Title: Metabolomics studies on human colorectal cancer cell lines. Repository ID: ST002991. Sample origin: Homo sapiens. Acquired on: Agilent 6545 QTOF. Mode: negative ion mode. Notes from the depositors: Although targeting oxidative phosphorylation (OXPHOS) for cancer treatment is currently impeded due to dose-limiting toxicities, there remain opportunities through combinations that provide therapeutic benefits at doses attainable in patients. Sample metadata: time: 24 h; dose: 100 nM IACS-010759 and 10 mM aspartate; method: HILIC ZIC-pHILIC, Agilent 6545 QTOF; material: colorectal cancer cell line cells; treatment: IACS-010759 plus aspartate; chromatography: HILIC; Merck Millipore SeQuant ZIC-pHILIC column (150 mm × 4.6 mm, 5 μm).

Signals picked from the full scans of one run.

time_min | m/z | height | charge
15.86 | 212.946 | 2.5e3 | -
15.87 | 291.084 | 9.1e3 | -
15.87 | 212.930 | 4.7e3 | -
15.87 | 269.017 | 2.7e3 | -
15.88 | 196.055 | 3.5e3 | -
15.89 | 191.017 | 3.8e3 | -
15.89 | 368.044 | 3.5e3 | -
15.89 | 285.044 | 2.7e3 | -
15.89 | 517.064 | 2.5e3 | -
15.90 | 168.044 | 2.9e3 | -
15.91 | 213.088 | 3.7e3 | -
15.91 | 368.065 | 2.5e3 | -
15.91 | 416.112 | 2.3e3 | -
15.91 | 380.998 | 2.2e3 | -
15.92 | 281.002 | 3.7e3 | -
15.92 | 219.062 | 3.2e3 | -
15.92 | 417.572 | 2.2e3 | -
15.94 | 222.065 | 7.4e3 | -
15.95 | 369.042 | 1.0e4 | -
15.95 | 217.066 | 9.2e3 | -
15.95 | 418.098 | 5.5e3 | -
15.96 | 364.910 | 3.7e3 | -
15.96 | 219.064 | 3.7e3 | -
15.96 | 477.728 | 2.9e3 | -
15.96 | 235.951 | 2.7e3 | -
15.97 | 280.999 | 3.5e3 | -
15.98 | 222.083 | 4.3e3 | -
15.98 | 269.013 | 2.9e3 | -
16.00 | 219.045 | 6.6e3 | -
16.01 | 724.075 | 4.2e3 | -
16.01 | 444.997 | 3.1e3 | -
16.01 | 508.059 | 2.5e3 | -
16.03 | 684.082 | 4.7e3 | -
16.03 | 383.176 | 4.4e3 | -
16.03 | 541.056 | 3.8e3 | 1
16.03 | 92.996 | 2.2e3 | -
16.04 | 181.071 | 8.0e3 | -
16.04 | 173.044 | 3.3e3 | -
16.04 | 433.067 | 2.5e3 | -
16.04 | 373.104 | 2.5e3 | -
16.05 | 562.034 | 4.4e3 | -
16.05 | 174.971 | 4.1e3 | -
16.05 | 186.088 | 3.4e3 | -
16.06 | 562.062 | 2.3e3 | -
16.07 | 540.078 | 8.5e3 | -
16.07 | 166.070 | 2.9e3 | -
16.08 | 87.057 | 6.1e3 | -
16.08 | 120.054 | 4.7e3 | -
16.08 | 231.004 | 3.3e3 | -
16.08 | 100.934 | 3.1e3 | -
16.08 | 311.901 | 2.9e3 | -
16.09 | 170.045 | 4.2e3 | -
16.09 | 234.940 | 4.1e3 | -
16.09 | 746.055 | 2.3e3 | -
16.11 | 131.035 | 7.8e3 | -
16.11 | 181.088 | 3.5e3 | -
16.11 | 274.880 | 3.2e3 | -
16.11 | 235.972 | 2.4e3 | -
16.12 | 214.914 | 5.6e3 | -
16.13 | 165.055 | 7.0e3 | -
16.13 | 1047.905 | 3.9e3 | -
16.14 | 418.099 | 5.0e3 | -
16.14 | 526.039 | 3.0e3 | -
16.15 | 132.923 | 4.4e3 | -
16.15 | 204.913 | 2.4e3 | -
16.16 | 292.911 | 7.5e3 | -
16.16 | 235.953 | 5.1e3 | -
16.16 | 416.110 | 4.2e3 | -
16.16 | 166.069 | 2.6e3 | -
16.17 | 188.939 | 5.1e3 | -
16.17 | 312.901 | 2.3e3 | -
16.18 | 181.044 | 3.4e3 | -
16.18 | 115.934 | 2.9e3 | -
16.18 | 477.731 | 2.3e3 | 3
16.18 | 132.938 | 2.3e3 | -
16.20 | 310.902 | 1.1e4 | -
16.20 | 562.898 | 5.2e3 | -
16.20 | 294.900 | 4.1e3 | -
16.20 | 353.100 | 2.5e3 | -
16.20 | 194.937 | 2.3e3 | -
16.21 | 560.900 | 9.4e3 | -
16.21 | 181.028 | 5.9e3 | -
16.21 | 310.922 | 5.2e3 | 1
16.21 | 157.036 | 3.5e3 | -
16.22 | 144.046 | 4.7e3 | -
16.22 | 228.931 | 3.4e3 | -
16.22 | 137.936 | 3.0e3 | -
16.22 | 157.050 | 3.0e3 | -
16.23 | 122.968 | 6.1e3 | -
16.23 | 258.940 | 4.2e3 | -
16.23 | 370.868 | 3.1e3 | -
16.23 | 125.001 | 2.2e3 | -
16.24 | 218.084 | 8.7e3 | -
16.24 | 292.912 | 8.1e3 | -
16.24 | 156.946 | 7.1e3 | -
16.24 | 314.930 | 3.6e3 | -
16.24 | 373.104 | 2.4e3 | -
16.24 | 72.993 | 2.2e3 | -
16.25 | 313.952 | 8.6e3 | -
16.25 | 155.962 | 4.6e3 | -
